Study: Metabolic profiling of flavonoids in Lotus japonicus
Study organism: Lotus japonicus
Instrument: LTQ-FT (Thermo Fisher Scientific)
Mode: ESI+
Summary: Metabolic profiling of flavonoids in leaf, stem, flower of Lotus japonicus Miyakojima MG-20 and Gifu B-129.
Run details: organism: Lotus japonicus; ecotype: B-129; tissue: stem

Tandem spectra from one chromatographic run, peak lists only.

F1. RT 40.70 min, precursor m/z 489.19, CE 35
313.09 | 100; 314.16 | 13
361.02 | 1; 471.18 | 1
360.76 | 1; 361.88 | 1

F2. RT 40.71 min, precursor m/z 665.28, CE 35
647.08 | 100; 633.05 | 17
615.03 | 12; 648.08 | 9
494.01 | 5; 634.11 | 5
629.08 | 4; 605.13 | 4
507.99 | 3; 432.96 | 3
616.15 | 2; 336.98 | 2
286.97 | 2; 476.18 | 2
450.17 | 2; 604.73 | 2
509.08 | 2; 629.90 | 2
301.10 | 1; 519.01 | 1
494.86 | 1; 493.56 | 1

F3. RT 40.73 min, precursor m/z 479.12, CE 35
317.03 | 100; 437.92 | 8
318.03 | 4

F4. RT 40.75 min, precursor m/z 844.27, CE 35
826.00 | 100; 485.97 | 42
827.01 | 33; 796.04 | 20
797.00 | 9; 468.02 | 8
813.98 | 8; 487.05 | 7
813.70 | 7; 814.86 | 4
815.12 | 3; 323.05 | 3
322.82 | 2; 740.00 | 2
808.08 | 2; 468.97 | 2
809.00 | 2; 577.98 | 1
771.83 | 1; 824.88 | 1
680.98 | 1; 667.05 | 1

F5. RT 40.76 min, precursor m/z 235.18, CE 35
85.91 | 100; 86.88 | 4

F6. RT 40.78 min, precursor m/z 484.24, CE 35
338.81 | 100; 320.75 | 67
162.83 | 14; 441.90 | 9
302.91 | 6; 144.90 | 5
321.71 | 5; 339.82 | 5
302.64 | 4; 321.98 | 3
176.79 | 3; 158.94 | 3
448.66 | 2; 355.88 | 2
466.33 | 1; 356.12 | 1
466.53 | 1; 319.70 | 1
466.07 | 1; 448.28 | 1
284.92 | 1; 144.59 | 1

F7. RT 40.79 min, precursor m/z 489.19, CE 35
313.05 | 100; 314.09 | 12
361.02 | 2

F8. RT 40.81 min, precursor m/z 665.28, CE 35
647.01 | 100; 615.06 | 11
648.06 | 9; 629.10 | 5
616.10 | 2; 318.93 | 2
632.96 | 2; 633.21 | 2
336.88 | 1; 301.20 | 1
628.49 | 1; 301.01 | 1
337.12 | 1

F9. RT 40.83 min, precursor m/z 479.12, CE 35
316.97 | 100; 317.99 | 2
437.89 | 1

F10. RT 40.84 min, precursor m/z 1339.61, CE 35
1193.00 | 100; 615.05 | 66
632.92 | 63; 457.14 | 41
812.92 | 34; 813.17 | 27
439.14 | 22; 854.87 | 21
597.10 | 20; 650.90 | 16
650.70 | 16; 421.21 | 14
797.04 | 11; 651.23 | 10
621.04 | 9; 778.91 | 9
421.45 | 8; 958.96 | 8
579.49 | 7; 898.98 | 7
403.16 | 7; 778.68 | 7

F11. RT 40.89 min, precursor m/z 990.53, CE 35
455.18 | 100; 617.05 | 81
792.81 | 17; 792.29 | 14
473.09 | 13; 945.03 | 13
338.70 | 13; 792.49 | 12
954.90 | 12; 472.77 | 12
945.33 | 11; 634.87 | 9
946.35 | 8; 793.08 | 8
946.07 | 8; 954.44 | 7
810.32 | 6; 409.18 | 6
954.22 | 6; 511.08 | 6
843.01 | 6; 810.57 | 6

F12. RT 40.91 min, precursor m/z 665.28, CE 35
647.06 | 100; 615.15 | 10
629.10 | 6; 647.91 | 5
648.16 | 4; 337.05 | 3
319.04 | 2; 301.05 | 2
633.04 | 2; 519.01 | 1

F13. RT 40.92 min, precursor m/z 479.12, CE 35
317.01 | 100; 318.01 | 4
437.82 | 4

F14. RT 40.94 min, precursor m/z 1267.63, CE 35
1120.97 | 100; 599.06 | 62
616.98 | 41; 423.27 | 40
581.18 | 32; 441.11 | 28
778.86 | 10; 796.94 | 8
635.00 | 8; 778.55 | 8
405.25 | 7; 781.06 | 7
796.64 | 5; 616.33 | 5
605.05 | 5; 958.68 | 5
928.82 | 5; 924.89 | 5
797.29 | 4; 482.73 | 4
1120.05 | 4; 762.76 | 4

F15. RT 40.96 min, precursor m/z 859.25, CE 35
434.95 | 100; 804.98 | 92
417.03 | 79; 399.17 | 73
611.05 | 72; 398.98 | 72
381.05 | 68; 822.88 | 66
458.87 | 63; 369.07 | 56
841.07 | 54; 840.17 | 49
646.84 | 48; 647.11 | 46
327.05 | 45; 628.80 | 45
629.03 | 43; 682.91 | 43
664.87 | 40; 440.98 | 40
768.78 | 40; 841.91 | 38

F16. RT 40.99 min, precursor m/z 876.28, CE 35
858.78 | 100; 417.00 | 69
804.95 | 52; 840.57 | 49
434.92 | 49; 840.89 | 46
822.81 | 46; 726.78 | 30
726.99 | 29; 399.04 | 23
664.92 | 22; 768.70 | 21
634.89 | 18; 458.95 | 17
646.82 | 15; 792.86 | 15
683.06 | 15; 611.03 | 14
628.98 | 14; 326.96 | 14
682.73 | 11; 841.78 | 11

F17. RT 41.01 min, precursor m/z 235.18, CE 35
85.93 | 100; 86.94 | 5
194.91 | 2; 86.55 | 1

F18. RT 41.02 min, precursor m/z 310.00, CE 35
281.92 | 100; 245.95 | 59
267.82 | 54; 243.95 | 26
203.86 | 25; 244.97 | 23
246.95 | 18; 280.98 | 14
201.88 | 13; 282.97 | 13
176.82 | 11; 208.99 | 10
207.94 | 7; 269.00 | 7
266.90 | 6; 210.02 | 6
291.08 | 6; 209.83 | 5
268.77 | 5; 266.74 | 5
210.90 | 4; 174.92 | 4

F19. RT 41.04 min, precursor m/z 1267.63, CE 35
1120.95 | 100; 599.03 | 58
599.30 | 55; 423.19 | 42
581.17 | 42; 616.96 | 36
441.10 | 22; 778.76 | 13
598.50 | 11; 796.96 | 11
634.63 | 9; 405.17 | 8
796.63 | 7; 620.73 | 7
780.69 | 6; 782.71 | 6
604.99 | 6; 766.99 | 6
958.94 | 6; 1222.20 | 5
466.73 | 5; 1221.18 | 5

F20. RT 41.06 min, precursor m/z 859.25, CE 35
805.04 | 100; 416.92 | 88
434.99 | 69; 398.96 | 56
822.95 | 44; 646.99 | 41
381.06 | 41; 459.03 | 40
458.82 | 38; 822.63 | 37
610.87 | 36; 726.74 | 34
368.99 | 33; 682.78 | 29
599.00 | 29; 664.91 | 29
768.72 | 29; 611.11 | 29
646.75 | 28; 326.97 | 28
440.81 | 27; 751.00 | 27

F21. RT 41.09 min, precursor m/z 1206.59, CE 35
898.08 | 100; 1060.08 | 92
735.97 | 51; 736.24 | 51
722.05 | 34; 560.19 | 28
601.01 | 16; 1044.02 | 16
880.06 | 9; 542.24 | 9
718.08 | 8; 1061.17 | 5
868.01 | 5; 407.29 | 5
425.21 | 5; 1041.99 | 5
704.05 | 4; 1042.18 | 4
737.12 | 4; 868.30 | 4
1163.10 | 3; 1061.32 | 3

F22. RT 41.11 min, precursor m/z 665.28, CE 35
647.05 | 100; 648.05 | 14
615.10 | 11; 632.93 | 4
616.06 | 3; 518.98 | 1
634.00 | 1

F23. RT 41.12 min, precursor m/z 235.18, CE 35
85.94 | 100; 86.93 | 5
194.89 | 1

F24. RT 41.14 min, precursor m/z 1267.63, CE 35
1120.85 | 100; 599.12 | 74
1121.18 | 63; 581.08 | 55
423.22 | 47; 616.88 | 46
1221.20 | 35; 616.59 | 34
441.16 | 34; 1222.33 | 32
422.88 | 32; 1223.37 | 26
796.91 | 25; 778.83 | 23
634.85 | 22; 1115.22 | 19
470.12 | 16; 740.05 | 15
1220.91 | 15; 1232.82 | 15
620.73 | 15; 1119.99 | 15

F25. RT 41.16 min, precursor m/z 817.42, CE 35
800.24 | 100; 395.18 | 48
799.23 | 45; 801.21 | 42
772.22 | 30; 439.84 | 21
441.87 | 20; 789.29 | 19
508.19 | 15; 689.17 | 15
636.19 | 14; 428.13 | 12
773.19 | 12; 790.31 | 11
686.98 | 11; 396.17 | 11
439.01 | 10; 592.11 | 10
687.26 | 10; 592.27 | 10
704.18 | 9; 748.19 | 8

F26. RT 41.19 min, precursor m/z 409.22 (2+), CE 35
386.59 | 100; 331.12 | 53
387.10 | 37; 395.05 | 35
353.58 | 30; 689.14 | 27
400.15 | 26; 331.60 | 21
395.60 | 14; 354.01 | 14
400.52 | 14; 387.57 | 11
690.18 | 11; 345.07 | 9
706.23 | 7; 332.18 | 7
687.05 | 5; 392.09 | 5
354.53 | 5; 689.80 | 5
687.26 | 4; 128.92 | 4

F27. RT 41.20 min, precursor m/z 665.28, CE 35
647.09 | 100; 648.06 | 17
615.17 | 14; 633.08 | 3
616.09 | 2; 519.03 | 1
518.74 | 1

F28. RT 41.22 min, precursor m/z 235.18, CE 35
85.94 | 100; 86.95 | 6

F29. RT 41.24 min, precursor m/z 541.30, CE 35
363.20 | 100; 225.08 | 60
364.18 | 20; 491.30 | 13
491.09 | 13; 491.55 | 12
509.78 | 9; 339.06 | 9
365.13 | 9; 361.11 | 8
226.04 | 8; 525.33 | 8
525.82 | 6; 509.40 | 6
507.99 | 5; 497.55 | 4
479.13 | 3; 508.25 | 3
519.12 | 3; 441.24 | 3
523.10 | 3; 529.33 | 3

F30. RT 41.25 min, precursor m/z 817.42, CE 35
800.23 | 100; 799.27 | 37
801.27 | 30; 395.05 | 27
772.34 | 22; 789.27 | 18
800.89 | 18; 508.16 | 16
748.26 | 15; 689.17 | 12
636.24 | 11; 773.28 | 10
706.22 | 8; 592.19 | 8
687.21 | 8; 396.10 | 7
790.33 | 7; 749.21 | 7
790.09 | 7; 576.16 | 6
720.31 | 6; 721.10 | 6

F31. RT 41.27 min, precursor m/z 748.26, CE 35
417.03 | 100; 609.06 | 16
330.00 | 12; 729.10 | 8
418.11 | 8; 626.37 | 7
384.85 | 7; 581.06 | 6
596.81 | 6; 728.82 | 6
573.15 | 6; 263.06 | 5
626.05 | 5; 311.77 | 5
357.08 | 4; 223.02 | 4
585.01 | 4; 597.09 | 4
730.05 | 3; 312.08 | 3
385.11 | 3; 626.90 | 3

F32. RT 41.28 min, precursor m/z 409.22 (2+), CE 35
386.60 | 100; 331.05 | 56
387.09 | 42; 395.09 | 36
353.60 | 33; 400.09 | 24
331.69 | 23; 689.15 | 22
395.58 | 14; 400.54 | 12
354.10 | 11; 386.12 | 10
387.62 | 10; 690.32 | 9
690.06 | 8; 396.02 | 6
392.15 | 5; 345.55 | 5
687.09 | 5; 706.26 | 4
128.92 | 4; 391.62 | 4

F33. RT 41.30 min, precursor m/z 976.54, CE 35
617.11 | 100; 455.23 | 59
634.85 | 20; 473.01 | 19
778.99 | 15; 778.72 | 14
779.22 | 13; 616.34 | 11
615.06 | 5; 958.77 | 5
324.83 | 5; 957.07 | 5
796.89 | 5; 761.13 | 5
779.54 | 4; 861.18 | 4
940.90 | 4; 945.18 | 4
940.61 | 4; 861.50 | 4
940.22 | 4; 409.10 | 3

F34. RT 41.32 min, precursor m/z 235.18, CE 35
85.95 | 100; 86.95 | 6

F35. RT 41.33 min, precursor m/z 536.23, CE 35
518.71 | 100; 500.99 | 46
342.90 | 33; 325.08 | 14
483.06 | 8; 519.82 | 2
502.14 | 2; 408.73 | 2
286.05 | 2; 426.94 | 2
517.01 | 2; 427.34 | 1
356.77 | 1; 503.94 | 1
516.86 | 1; 491.05 | 1
281.00 | 1; 492.10 | 1
287.14 | 1; 528.12 | 1

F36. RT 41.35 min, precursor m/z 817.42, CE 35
800.19 | 100; 799.26 | 51
395.12 | 37; 801.22 | 35
789.34 | 21; 789.07 | 18
772.07 | 15; 636.18 | 14
748.20 | 14; 790.24 | 14
441.98 | 14; 689.33 | 14
772.35 | 12; 508.13 | 12
592.09 | 10; 773.01 | 9
773.27 | 9; 439.92 | 9
439.04 | 8; 782.23 | 8
428.18 | 7; 706.17 | 7

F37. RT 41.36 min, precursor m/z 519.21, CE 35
501.00 | 100; 325.08 | 88
342.91 | 75; 483.07 | 35
251.04 | 14; 426.93 | 9
232.88 | 7; 233.11 | 7
408.86 | 4; 214.95 | 4
482.33 | 3; 386.22 | 3
465.11 | 3; 280.91 | 3
464.92 | 2; 215.21 | 2
422.13 | 2; 270.97 | 2
485.94 | 2; 494.95 | 2
307.19 | 2; 446.13 | 2

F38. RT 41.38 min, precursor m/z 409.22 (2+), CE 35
386.59 | 100; 331.14 | 56
387.15 | 54; 353.54 | 35
689.21 | 33; 331.61 | 31
395.19 | 28; 400.58 | 20
395.58 | 20; 400.04 | 18
345.09 | 15; 690.27 | 15
354.10 | 15; 387.63 | 9
391.99 | 9; 396.17 | 7
687.13 | 6; 387.83 | 6
344.86 | 6; 706.38 | 6
128.91 | 5; 332.23 | 5

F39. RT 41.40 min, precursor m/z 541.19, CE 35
365.08 | 100; 479.11 | 39
508.13 | 30; 366.04 | 21
523.08 | 16; 480.02 | 13
480.26 | 12; 481.07 | 11
363.18 | 10; 291.06 | 9
224.97 | 8; 407.09 | 8
367.09 | 7; 509.15 | 7
523.96 | 6; 509.95 | 6
510.18 | 5; 461.09 | 5
509.74 | 5; 525.00 | 5
490.92 | 4; 302.96 | 4

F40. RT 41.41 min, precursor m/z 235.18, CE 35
85.94 | 100; 86.91 | 4

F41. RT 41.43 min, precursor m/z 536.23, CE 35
518.75 | 100; 500.96 | 40
342.81 | 34; 325.12 | 13
483.13 | 6; 519.68 | 5
519.99 | 3; 502.18 | 3
342.19 | 3; 501.83 | 3
426.87 | 3; 343.76 | 3
344.05 | 2; 492.91 | 2
517.22 | 2; 503.95 | 2
233.01 | 2; 463.49 | 1
282.00 | 1; 436.94 | 1
389.79 | 1; 489.09 | 1

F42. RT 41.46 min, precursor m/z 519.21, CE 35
500.98 | 100; 342.90 | 88
325.10 | 81; 483.13 | 37
251.03 | 13; 281.00 | 10
427.05 | 9; 232.98 | 8
426.79 | 7; 307.04 | 6
502.63 | 6; 499.78 | 5
214.99 | 5; 356.99 | 5
367.15 | 4; 501.74 | 4
500.02 | 4; 502.06 | 4
408.81 | 4; 386.01 | 4
503.06 | 4; 509.04 | 4

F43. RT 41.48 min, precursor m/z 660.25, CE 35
488.82 | 100; 615.10 | 36
357.08 | 26; 471.05 | 21
356.75 | 20; 338.78 | 17
320.88 | 15; 452.98 | 14
452.69 | 13; 497.10 | 13
640.97 | 11; 641.18 | 11
616.14 | 10; 303.02 | 10
642.04 | 9; 628.94 | 6
598.05 | 5; 640.35 | 5
356.24 | 5; 435.07 | 5
624.98 | 5; 642.69 | 4

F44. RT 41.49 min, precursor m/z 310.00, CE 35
281.91 | 100; 245.91 | 67
267.82 | 65; 243.96 | 33
203.82 | 26; 244.90 | 25
280.94 | 19; 246.93 | 17
201.82 | 12; 282.88 | 12
176.90 | 12; 208.97 | 7
266.87 | 7; 268.79 | 6
209.97 | 6; 208.00 | 6
174.84 | 6; 202.90 | 5
210.96 | 4; 239.85 | 4
278.91 | 4; 279.08 | 4

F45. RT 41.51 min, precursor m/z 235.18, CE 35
85.96 | 100; 86.96 | 4
194.90 | 2

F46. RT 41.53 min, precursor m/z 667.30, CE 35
635.18 | 100; 510.07 | 60
636.29 | 27; 636.06 | 26
511.14 | 24; 452.14 | 21
478.09 | 14; 495.91 | 13
617.12 | 10; 512.13 | 9
453.03 | 7; 649.09 | 7
509.22 | 6; 648.03 | 5
618.08 | 5; 591.09 | 5
631.05 | 5; 401.05 | 5
479.15 | 5; 607.15 | 4
604.19 | 3; 649.96 | 3

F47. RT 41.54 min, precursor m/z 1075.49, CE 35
701.15 | 100; 719.08 | 70
453.21 | 21; 471.10 | 16
606.83 | 10; 683.17 | 8
435.21 | 8; 688.96 | 7
607.19 | 7; 682.96 | 7
702.20 | 7; 407.17 | 6
434.91 | 6; 1056.03 | 6
689.23 | 6; 877.19 | 6
425.15 | 6; 859.10 | 5
661.16 | 5; 673.26 | 4
628.97 | 4; 696.90 | 4

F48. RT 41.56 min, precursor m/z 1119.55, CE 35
975.15 | 100; 972.99 | 87
689.24 | 45; 437.10 | 43
595.28 | 41; 594.94 | 39
689.45 | 37; 1075.36 | 36
631.10 | 35; 595.53 | 31
557.18 | 31; 1101.55 | 31
843.00 | 29; 455.20 | 26
418.95 | 26; 455.35 | 26
1102.10 | 26; 1099.25 | 25
1103.24 | 24; 1101.01 | 24
972.53 | 23; 972.09 | 21

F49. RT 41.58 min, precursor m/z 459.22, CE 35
211.05 | 100; 192.96 | 30
175.10 | 21; 134.96 | 15
422.99 | 13; 440.92 | 13
439.99 | 7; 212.04 | 6
297.05 | 6; 442.17 | 4
210.10 | 4; 404.87 | 4
209.00 | 4; 439.53 | 3
435.79 | 3; 230.95 | 3
441.93 | 3; 248.81 | 3
428.58 | 3; 438.96 | 3
249.00 | 3; 430.05 | 3

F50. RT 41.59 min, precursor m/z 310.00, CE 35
281.88 | 100; 245.99 | 85
267.78 | 83; 243.99 | 40
244.99 | 27; 203.87 | 25
280.91 | 20; 201.90 | 20
246.99 | 20; 282.91 | 12
176.88 | 11; 266.90 | 10
278.96 | 10; 209.00 | 9
208.03 | 9; 209.99 | 8
268.82 | 7; 239.86 | 6
174.82 | 5; 211.04 | 5
253.09 | 4; 202.87 | 4

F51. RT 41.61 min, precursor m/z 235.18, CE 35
85.95 | 100; 86.95 | 6

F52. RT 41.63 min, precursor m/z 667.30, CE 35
635.09 | 100; 510.09 | 60
636.14 | 35; 452.13 | 23
511.10 | 19; 478.12 | 11
495.98 | 10; 617.05 | 9
617.26 | 7; 401.12 | 5
618.13 | 5; 591.08 | 5
479.07 | 4; 631.06 | 4
607.09 | 4; 496.99 | 4
453.14 | 4; 649.02 | 3
575.16 | 3; 599.28 | 3
509.22 | 3; 606.83 | 2

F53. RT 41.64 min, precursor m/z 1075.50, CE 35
701.19 | 100; 719.09 | 68
453.14 | 13; 471.15 | 12
1029.26 | 10; 607.13 | 9
470.82 | 9; 1057.09 | 9
683.06 | 8; 810.30 | 8
897.01 | 8; 606.91 | 7
736.83 | 7; 1055.31 | 7
876.59 | 7; 395.23 | 6
876.97 | 6; 661.22 | 6
895.13 | 6; 519.12 | 6
672.98 | 6; 793.41 | 5

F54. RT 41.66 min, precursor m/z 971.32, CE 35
940.92 | 100; 841.30 | 63
841.10 | 59; 631.00 | 57
940.47 | 54; 601.17 | 49
495.07 | 48; 692.64 | 47
842.09 | 46; 630.76 | 43
693.23 | 39; 952.99 | 39
952.23 | 36; 569.17 | 36
383.11 | 35; 904.86 | 35
692.94 | 35; 905.12 | 35
569.01 | 32; 842.26 | 31
613.14 | 29; 922.86 | 28

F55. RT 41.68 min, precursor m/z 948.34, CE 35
322.05 | 100; 417.02 | 29
818.82 | 22; 322.94 | 10
511.99 | 10; 323.17 | 9
819.95 | 9; 859.13 | 9
383.07 | 9; 705.90 | 8
401.09 | 7; 929.01 | 6
609.35 | 6; 930.22 | 6
529.73 | 6; 829.56 | 6
529.94 | 6; 368.82 | 6
530.18 | 6; 417.92 | 5
418.18 | 5; 371.07 | 5

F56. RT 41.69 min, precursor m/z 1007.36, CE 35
970.79 | 100; 940.82 | 33
971.75 | 31; 631.08 | 18
630.85 | 17; 692.87 | 13
722.81 | 11; 941.81 | 11
693.22 | 10; 382.95 | 9
922.94 | 9; 963.20 | 8
340.92 | 8; 559.01 | 8
588.73 | 8; 323.00 | 7
499.05 | 7; 600.91 | 6
382.64 | 6; 724.04 | 6
594.87 | 6; 612.88 | 6

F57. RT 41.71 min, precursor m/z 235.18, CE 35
85.91 | 100; 86.95 | 5
194.74 | 1; 194.89 | 1

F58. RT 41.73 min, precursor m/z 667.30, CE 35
635.15 | 100; 510.13 | 85
636.14 | 35; 511.07 | 24
452.12 | 19; 617.10 | 10
478.10 | 10; 495.81 | 9
631.14 | 8; 496.06 | 8
618.05 | 6; 401.07 | 5
649.13 | 5; 509.14 | 5
453.19 | 5; 497.06 | 5
591.09 | 5; 479.07 | 4
618.32 | 3; 452.92 | 3
575.13 | 3; 591.34 | 3

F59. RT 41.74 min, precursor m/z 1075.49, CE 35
701.20 | 100; 719.04 | 59
453.18 | 20; 470.93 | 11
876.82 | 9; 471.22 | 9
1055.75 | 8; 736.85 | 8
898.49 | 7; 912.37 | 7
1030.14 | 7; 837.21 | 7
629.42 | 7; 607.08 | 7
911.03 | 6; 424.76 | 6
831.23 | 6; 737.37 | 6
435.21 | 6; 1029.16 | 6
407.20 | 6; 471.46 | 5

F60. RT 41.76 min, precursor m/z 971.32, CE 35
841.23 | 100; 940.87 | 99
721.06 | 70; 952.15 | 64
953.20 | 62; 693.09 | 58
941.12 | 57; 495.00 | 55
940.58 | 54; 951.17 | 53
692.83 | 52; 630.97 | 44
842.13 | 44; 347.01 | 41
568.96 | 37; 383.00 | 35
952.48 | 34; 923.27 | 33
722.13 | 32; 905.32 | 31
723.14 | 31; 954.35 | 30
